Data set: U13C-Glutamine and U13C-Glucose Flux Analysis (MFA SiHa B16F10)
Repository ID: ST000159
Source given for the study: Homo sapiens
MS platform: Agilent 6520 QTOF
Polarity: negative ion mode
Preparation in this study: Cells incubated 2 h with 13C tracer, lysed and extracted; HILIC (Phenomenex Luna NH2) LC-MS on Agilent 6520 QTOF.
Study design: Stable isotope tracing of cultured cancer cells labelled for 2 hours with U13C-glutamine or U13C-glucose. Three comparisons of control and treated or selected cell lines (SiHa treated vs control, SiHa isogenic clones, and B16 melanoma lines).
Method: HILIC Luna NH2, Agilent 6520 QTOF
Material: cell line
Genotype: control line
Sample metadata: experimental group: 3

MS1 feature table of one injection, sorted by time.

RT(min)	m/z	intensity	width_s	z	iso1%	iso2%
11.44	392.285	1.2e3	9	-	-	-
11.44	850.880	1.1e3	10	-	-	-
11.44	752.884	1.0e3	17	-	-	-
11.46	874.893	2.4e3	30	-	-	-
11.46	956.939	2.3e3	25	-	-	-
11.46	389.031	2.0e3	55	-	-	-
11.46	174.058	1.9e3	46	-	-	-
11.46	489.294	1.5e3	7	-	-	-
11.46	768.904	1.5e3	19	-	-	-
11.46	642.954	1.4e3	9	-	-	-
11.46	275.105	1.4e3	29	-	-	-
11.46	880.017	1.3e3	43	-	-	-
11.46	511.318	1.2e3	38	-	-	-
11.46	537.336	1.2e3	34	-	-	-
11.46	463.275	1.2e3	26	-	-	-
11.46	810.827	1.1e3	37	-	-	-
11.46	651.900	1.1e3	37	-	-	-
11.46	382.199	1.1e3	38	-	-	-
11.46	687.918	1.1e3	18	-	-	-
11.46	898.867	1.1e3	24	-	-	-
11.46	320.160	1.1e3	20	-	-	-
11.46	896.879	1.1e3	27	-	-	-
11.46	491.291	1.0e3	13	-	-	-
11.46	451.983	1.0e3	49	-	-	-
11.48	277.121	2.0e3	35	-	-	-
11.48	856.963	1.7e3	47	-	-	-
11.48	466.178	1.7e3	32	-	-	-
11.48	664.883	1.2e3	25	-	-	-
11.48	420.233	1.2e3	4	-	-	-
11.48	432.262	1.2e3	42	-	-	-
11.48	261.129	1.1e3	9	-	-	-
11.48	1038.896	1.1e3	31	-	-	-
11.48	672.928	1.1e3	14	-	-	-
11.49	680.953	3.0e3	77	1	30	-
11.49	235.181	2.5e3	85	-	-	-
11.49	778.980	1.7e3	21	-	-	-
11.49	770.864	1.4e3	27	-	-	-
11.49	711.895	1.3e3	27	-	-	-
11.49	938.968	1.3e3	31	-	-	-
11.49	447.270	1.3e3	31	-	-	-
11.49	495.299	1.3e3	21	-	-	-
11.49	165.040	1.2e3	20	-	-	-
11.49	361.192	1.1e3	6	-	-	-
11.49	477.285	1.0e3	16	-	-	-
11.49	766.821	1.0e3	16	-	-	-
11.51	526.978	3.2e3	75	-	-	-
11.51	628.893	2.1e3	42	-	-	-
11.51	844.947	1.5e3	40	-	-	-
11.51	330.993	1.4e3	27	-	-	-
11.51	202.050	1.4e3	13	-	-	-
11.51	706.847	1.4e3	13	-	-	-
11.51	902.991	1.4e3	9	-	-	-
11.51	495.001	1.3e3	6	-	-	-
11.51	605.951	1.2e3	14	-	-	-
11.51	478.966	1.2e3	6	-	-	-
11.51	772.980	1.1e3	15	-	-	-
11.51	523.934	1.0e3	8	-	-	-
11.51	838.853	1.0e3	12	-	-	-
11.53	544.927	2.1e3	20	-	-	-
11.53	412.997	1.7e3	83	-	-	-
11.53	307.027	1.4e3	70	-	-	-
11.53	902.983	1.2e3	33	-	-	-
11.53	320.981	1.1e3	39	-	-	-
11.53	566.999	1.1e3	45	-	-	-
11.53	660.854	1.0e3	18	-	-	-
11.54	874.901	2.7e3	45	-	-	-
11.54	814.883	1.6e3	63	-	-	-
11.54	475.298	1.6e3	31	-	-	-
11.54	788.851	1.4e3	47	-	-	-
11.54	786.868	1.4e3	32	-	-	-
11.54	263.103	1.3e3	11	-	-	-
11.54	746.871	1.1e3	21	-	-	-
11.54	491.297	1.0e3	18	-	-	-
11.54	339.160	1.0e3	16	-	-	-
11.56	634.034	2.2e3	57	-	-	-
11.56	657.995	2.0e3	50	-	-	-
11.56	732.887	1.9e3	49	-	-	-
11.56	690.975	1.7e3	28	-	-	-
11.56	788.842	1.3e3	7	-	-	-
11.56	716.028	1.3e3	24	-	-	-
11.56	493.311	1.2e3	15	-	-	-
11.56	546.908	1.2e3	33	-	-	-
11.56	489.286	1.1e3	22	-	-	-
11.56	418.965	1.1e3	11	-	-	-
11.56	848.824	1.0e3	15	-	-	-
11.56	752.867	1.0e3	29	-	-	-
11.56	600.871	1.0e3	8	-	-	-
11.58	575.994	3.1e3	69	-	-	-
11.58	710.893	3.0e3	57	-	-	-
11.58	272.103	1.4e3	46	-	-	-
11.58	898.861	1.1e3	22	-	-	-
11.58	442.977	1.1e3	6	-	-	-
11.58	643.376	1.1e3	13	-	-	-
11.58	258.048	1.1e3	7	-	-	-
11.58	451.158	1.0e3	15	-	-	-
11.59	686.935	2.6e3	27	-	-	-
11.59	560.970	1.8e3	18	-	-	-
11.59	716.922	1.3e3	51	-	-	-
11.59	407.157	1.2e3	43	-	-	-
11.59	183.006	1.2e3	58	-	-	-
11.59	568.897	1.1e3	19	-	-	-
11.59	615.984	1.0e3	16	-	-	-
11.61	591.011	2.6e3	26	-	-	-
11.61	259.116	2.0e3	19	-	-	-
11.61	708.903	1.8e3	30	-	-	-
11.61	704.866	1.5e3	39	-	-	-
11.61	654.920	1.1e3	24	-	-	-
11.61	798.918	1.1e3	32	-	-	-
11.63	956.930	1.7e3	8	-	-	-
11.63	494.996	1.6e3	48	-	-	-
11.63	211.072	1.4e3	13	-	-	-
11.63	528.957	1.3e3	10	-	-	-
11.63	446.956	1.2e3	8	-	-	-
11.64	686.926	2.2e3	29	-	-	-
11.64	510.022	1.6e3	69	-	-	-
11.64	234.079	1.1e3	25	-	-	-
11.64	736.907	1.0e3	35	-	-	-
11.64	870.838	1.0e3	12	-	-	-
11.66	598.951	2.9e3	87	-	-	-
11.66	289.065	1.8e3	17	-	-	-
11.66	259.112	1.7e3	8	-	-	-
11.66	793.892	1.2e3	42	-	-	-
11.66	712.933	1.1e3	5	-	-	-
11.68	225.097	2.7e3	25	-	-	-
11.68	548.953	1.6e3	55	-	-	-
11.68	797.034	1.3e3	7	-	-	-
11.69	648.905	1.3e3	22	-	-	-
11.69	478.973	1.3e3	16	-	-	-
11.71	406.159	3.0e3	60	-	-	-
11.71	726.852	1.1e3	13	-	-	-
11.73	730.887	1.1e3	6	-	-	-
11.74	762.954	2.1e3	44	-	-	-
11.74	136.938	1.8e3	16	-	-	-
11.74	384.955	1.1e3	7	-	-	-
11.74	174.959	1.0e3	6	-	-	-
11.76	386.938	1.6e3	78	-	-	-
11.76	778.969	1.4e3	11	-	-	-
11.76	441.943	1.1e3	12	-	-	-
11.78	599.234	2.3e3	25	-	-	-
11.78	628.890	2.2e3	20	-	-	-
11.78	648.891	1.3e3	8	-	-	-
11.79	493.992	2.7e3	74	-	-	-
11.79	706.856	1.3e3	12	-	-	-
11.79	528.964	1.0e3	13	-	-	-
11.79	982.992	1.0e3	20	-	-	-
11.81	816.870	1.6e3	27	-	-	-
11.81	810.819	1.2e3	7	-	-	-
11.81	768.901	1.1e3	19	-	-	-
11.81	638.937	1.1e3	12	-	-	-
11.81	576.997	1.0e3	23	-	-	-
11.83	734.878	1.8e3	54	-	-	-
11.83	615.984	1.3e3	15	-	-	-
11.84	411.990	3.2e3	94	-	-	-
11.84	59.085	1.6e3	51	-	-	-
11.84	762.945	1.6e3	9	-	-	-
11.84	418.960	1.5e3	19	-	-	-
11.84	327.045	1.3e3	24	-	-	-
11.84	402.994	1.3e3	11	-	-	-
11.84	670.884	1.0e3	25	-	-	-
11.84	389.307	1.0e3	11	-	-	-
11.86	786.857	1.2e3	16	-	-	-
11.88	628.896	2.0e3	9	-	-	-
11.88	418.911	1.6e3	21	-	-	-
11.88	610.942	1.2e3	15	-	-	-
11.89	704.867	1.4e3	28	-	-	-
11.89	657.994	1.3e3	20	-	-	-
11.89	810.834	1.1e3	7	-	-	-
11.91	257.049	1.9e3	33	-	-	-
11.91	622.875	1.3e3	16	-	-	-
11.91	314.964	1.2e3	12	-	-	-
11.91	478.966	1.1e3	14	-	-	-
11.91	730.896	1.1e3	9	-	-	-
11.91	728.836	1.0e3	8	-	-	-
11.93	650.887	1.7e3	67	1	53	-
11.93	533.983	1.2e3	50	-	-	-
11.93	568.890	1.2e3	18	-	-	-
11.94	174.956	1.4e3	17	-	-	-
11.94	706.846	1.2e3	25	-	-	-
11.96	451.161	1.1e3	22	-	-	-
11.96	664.864	1.1e3	25	-	-	-
11.96	560.959	1.0e3	20	-	-	-
11.98	806.987	1.4e3	22	-	-	-
11.98	500.905	1.2e3	14	-	-	-
11.98	764.847	1.1e3	13	-	-	-
11.98	208.073	1.1e3	14	-	-	-
11.99	544.923	2.3e3	39	-	-	-
11.99	466.953	1.5e3	106	-	-	-
11.99	692.948	1.4e3	20	-	-	-
11.99	764.834	1.2e3	16	-	-	-
11.99	880.021	1.2e3	130	-	-	-
11.99	638.935	1.2e3	14	-	-	-
11.99	320.975	1.1e3	23	-	-	-
11.99	272.104	1.0e3	22	-	-	-
12.01	396.968	1.8e3	78	-	-	-
12.01	441.947	1.3e3	20	-	-	-
12.03	708.884	1.6e3	19	-	-	-
12.03	705.988	1.5e3	62	-	-	-
12.03	402.990	1.3e3	13	-	-	-
12.03	523.939	1.2e3	28	-	-	-
12.03	546.907	1.2e3	6	-	-	-
12.04	604.930	2.5e3	18	-	-	-
12.04	462.926	1.8e3	88	-	-	-
12.04	626.908	1.8e3	20	-	-	-
12.04	734.869	1.5e3	22	-	-	-
12.04	305.179	1.1e3	18	-	-	-
12.06	337.110	2.4e3	40	-	-	-
12.06	359.098	1.5e3	14	-	-	-
12.06	176.930	1.3e3	17	-	-	-
12.06	716.913	1.1e3	8	-	-	-
12.08	330.995	1.6e3	43	-	-	-
12.08	622.878	1.3e3	10	-	-	-
12.08	766.806	1.3e3	14	-	-	-
12.08	682.841	1.3e3	24	-	-	-
12.08	152.032	1.1e3	9	-	-	-
12.08	501.114	1.0e3	29	-	-	-
12.09	732.870	1.3e3	11	-	-	-
12.11	174.954	1.5e3	9	-	-	-
12.11	720.942	1.1e3	13	-	-	-
12.13	165.040	2.1e3	32	-	-	-
12.13	419.112	1.5e3	42	-	-	-
12.13	211.076	1.2e3	22	-	-	-
12.14	522.936	3.1e3	19	-	-	-
12.14	816.862	1.1e3	14	-	-	-
12.16	628.880	1.9e3	29	-	-	-
12.16	446.962	1.2e3	74	-	-	-
12.16	686.909	1.1e3	7	-	-	-
12.18	170.056	1.1e3	23	-	-	-
12.18	572.911	1.0e3	14	-	-	-
12.19	546.902	1.4e3	12	-	-	-
12.19	359.092	1.4e3	15	-	-	-
12.19	728.824	1.2e3	14	-	-	-
12.21	544.909	1.8e3	29	-	-	-
12.21	556.938	1.3e3	69	-	-	-
12.21	334.138	1.1e3	14	-	-	-
12.23	493.990	1.8e3	17	-	-	-
12.23	152.028	1.5e3	13	-	-	-
12.23	568.883	1.2e3	22	-	-	-
12.24	441.126	3.2e3	38	1	35	-
12.24	221.052	1.5e3	11	-	-	-
12.26	546.892	1.3e3	20	-	-	-
12.26	706.833	1.1e3	20	-	-	-
12.26	369.980	1.0e3	48	-	-	-
12.26	728.807	1.0e3	17	-	-	-
12.28	384.952	1.4e3	68	-	-	-
12.28	525.081	1.1e3	14	-	-	-
12.28	492.895	1.0e3	23	-	-	-
12.29	99.006	2.1e3	138	-	-	-
12.29	221.053	1.8e3	28	-	-	-
12.29	468.937	1.5e3	32	-	-	-
12.29	570.864	1.1e3	25	-	-	-
12.31	257.046	2.1e3	54	-	-	-
12.31	302.949	2.0e3	71	-	-	-
12.33	201.070	1.9e3	18	-	-	-
12.34	359.096	1.5e3	12	-	-	-
12.34	211.079	1.3e3	30	-	-	-
12.34	418.913	1.3e3	21	-	-	-
12.34	253.022	1.1e3	19	-	-	-
12.36	329.987	2.2e3	123	-	-	-
12.36	308.098	1.8e3	22	-	-	-
12.36	289.065	1.6e3	34	-	-	-
12.38	183.006	1.6e3	91	-	-	-
12.38	652.860	1.4e3	31	-	-	-
12.38	336.909	1.4e3	11	-	-	-
12.39	177.984	2.1e3	118	-	-	-
12.39	118.051	9.9e2	31	-	-	-
12.41	178.981	1.5e3	112	-	-	-
12.41	339.047	1.0e3	37	-	-	-
12.43	174.957	1.9e3	24	-	-	-
12.48	195.082	3.2e3	23	-	-	-
12.48	462.924	1.9e3	7	-	-	-
12.48	192.070	1.1e3	44	-	-	-
12.48	412.991	1.0e3	10	-	-	-
12.49	458.904	1.4e3	22	-	-	-
12.49	174.106	1.2e3	24	-	-	-
12.49	286.909	1.1e3	20	-	-	-
12.51	178.058	1.2e3	61	-	-	-
12.51	646.815	1.1e3	12	-	-	-
12.53	208.070	1.0e3	55	-	-	-
12.54	540.908	1.3e3	16	-	-	-
12.54	331.266	9.9e2	36	-	-	-
12.56	287.048	2.5e3	21	-	-	-
12.56	594.813	1.2e3	10	-	-	-
12.58	474.938	1.8e3	23	-	-	-
12.58	277.094	1.6e3	12	-	-	-
12.58	486.868	1.1e3	14	-	-	-
12.59	164.977	2.1e3	30	-	-	-
12.59	286.904	1.4e3	20	-	-	-
12.61	376.905	2.0e3	67	-	-	-
12.63	392.936	2.5e3	64	-	-	-
12.63	292.892	1.5e3	14	-	-	-
12.63	594.794	1.4e3	7	-	-	-
12.64	456.841	1.1e3	22	-	-	-
12.64	628.867	1.1e3	12	-	-	-
12.66	304.934	1.6e3	81	-	-	-
12.66	320.963	1.2e3	19	-	-	-
12.69	258.926	1.1e3	27	-	-	-
12.71	982.995	1.1e3	25	-	-	-
12.73	464.896	1.5e3	17	-	-	-
12.73	288.967	1.1e3	16	-	-	-
12.73	192.068	1.1e3	14	-	-	-
12.74	380.927	1.7e3	64	-	-	-
12.74	277.093	1.3e3	11	-	-	-
12.76	254.906	1.2e3	11	-	-	-
12.78	556.804	1.0e3	17	-	-	-
12.79	562.806	1.1e3	27	-	-	-
12.81	358.889	2.1e3	15	-	-	-
12.81	462.915	1.4e3	17	-	-	-
12.83	262.943	1.1e3	6	-	-	-
12.84	440.878	2.0e3	14	-	-	-
12.84	193.051	1.6e3	12	-	-	-
12.86	94.981	2.8e3	75	-	-	-
12.86	336.960	1.9e3	33	-	-	-
12.88	422.845	1.1e3	50	-	-	-
12.89	540.832	1.4e3	20	-	-	-
12.91	314.027	1.1e3	16	-	-	-
12.91	233.049	1.1e3	9	-	-	-
12.94	292.893	1.2e3	35	-	-	-
12.94	262.938	1.1e3	7	-	-	-
12.94	546.842	1.0e3	6	-	-	-
12.96	138.943	2.0e3	32	-	-	-
12.96	218.976	1.2e3	14	-	-	-
13.01	333.060	3.1e3	23	1	16	-
13.01	180.953	1.7e3	111	-	-	-
13.01	193.054	1.4e3	18	-	-	-
13.01	556.793	1.1e3	7	-	-	-
13.04	540.823	1.5e3	30	-	-	-
13.06	368.885	1.4e3	71	-	-	-
13.06	450.832	1.2e3	64	-	-	-
13.08	336.068	1.4e3	20	-	-	-
13.08	314.929	1.1e3	14	-	-	-
13.08	930.688	1.1e3	43	-	-	-
13.09	456.837	1.7e3	68	-	-	-
13.09	208.069	1.2e3	28	-	-	-
13.11	238.957	2.1e3	61	-	-	-
13.11	594.782	1.4e3	17	-	-	-
13.11	546.830	1.2e3	12	-	-	-
13.11	211.075	1.1e3	15	-	-	-
13.13	534.813	1.6e3	56	-	-	-
13.14	556.796	1.2e3	24	-	-	-
13.14	289.068	1.2e3	16	-	-	-
13.14	562.799	1.1e3	48	-	-	-
13.14	253.021	1.1e3	14	-	-	-
13.16	824.724	1.7e3	41	-	-	-
13.18	440.868	2.6e3	13	-	-	-
13.18	328.893	1.6e3	43	-	-	-
13.18	285.046	1.0e3	17	-	-	-
13.18	198.910	1.0e3	32	-	-	-
13.19	506.831	2.2e3	73	-	-	-
13.19	612.795	2.0e3	53	-	-	-
13.19	286.905	1.2e3	8	-	-	-
13.21	434.856	2.8e3	42	1	21	-
13.21	257.047	1.5e3	16	-	-	-
13.21	428.850	1.5e3	66	-	-	-
13.21	966.999	1.2e3	123	-	-	-
13.23	164.972	2.6e3	45	-	-	-
13.23	416.841	1.1e3	32	-	-	-
13.23	416.896	1.0e3	5	-	-	-
13.24	162.961	1.7e3	16	-	-	-
13.24	512.832	1.5e3	62	-	-	-
13.26	440.861	2.4e3	50	-	-	-
13.26	255.962	1.0e3	8	-	-	-
13.28	238.959	1.4e3	9	-	-	-
13.29	280.906	1.2e3	31	-	-	-
13.31	289.064	1.5e3	43	-	-	-
13.31	416.267	1.2e3	18	-	-	-
13.33	286.900	1.1e3	18	-	-	-
13.33	262.929	1.0e3	12	-	-	-
13.34	705.991	1.8e3	60	-	-	-
13.34	285.099	1.7e3	44	-	-	-
13.34	253.023	1.3e3	10	-	-	-
13.36	259.127	1.0e3	23	-	-	-
13.36	352.864	1.0e3	34	-	-	-
13.38	238.956	1.3e3	24	-	-	-
13.39	154.012	1.7e3	14	-	-	-
13.39	170.034	1.3e3	7	-	-	-
13.39	999.913	1.2e3	7	-	-	-
13.41	164.966	2.1e3	9	-	-	-
13.41	132.030	2.0e3	19	-	-	-
13.41	258.925	1.3e3	56	-	-	-
13.41	228.049	1.2e3	16	-	-	-
13.43	315.083	2.0e3	13	-	-	-
13.43	363.974	1.1e3	12	-	-	-
13.43	355.995	1.1e3	13	-	-	-
13.44	359.043	2.1e3	14	-	-	-
13.44	525.913	1.9e3	16	-	-	-
13.44	267.094	1.5e3	9	-	-	-
13.44	289.067	1.3e3	10	-	-	-
13.44	256.913	1.1e3	36	-	-	-
13.46	591.883	1.2e3	21	-	-	-
13.46	399.035	1.1e3	15	-	-	-
13.48	254.906	1.6e3	74	-	-	-
13.48	337.065	1.6e3	13	-	-	-
13.48	233.047	1.3e3	37	-	-	-
13.48	465.006	1.1e3	11	-	-	-
13.49	285.998	2.0e3	15	-	-	-
13.49	208.068	1.5e3	18	-	-	-
13.49	336.118	1.0e3	16	-	-	-
13.53	185.090	2.7e3	55	-	-	-
13.54	170.035	1.6e3	18	-	-	-
13.54	285.099	1.5e3	15	-	-	-
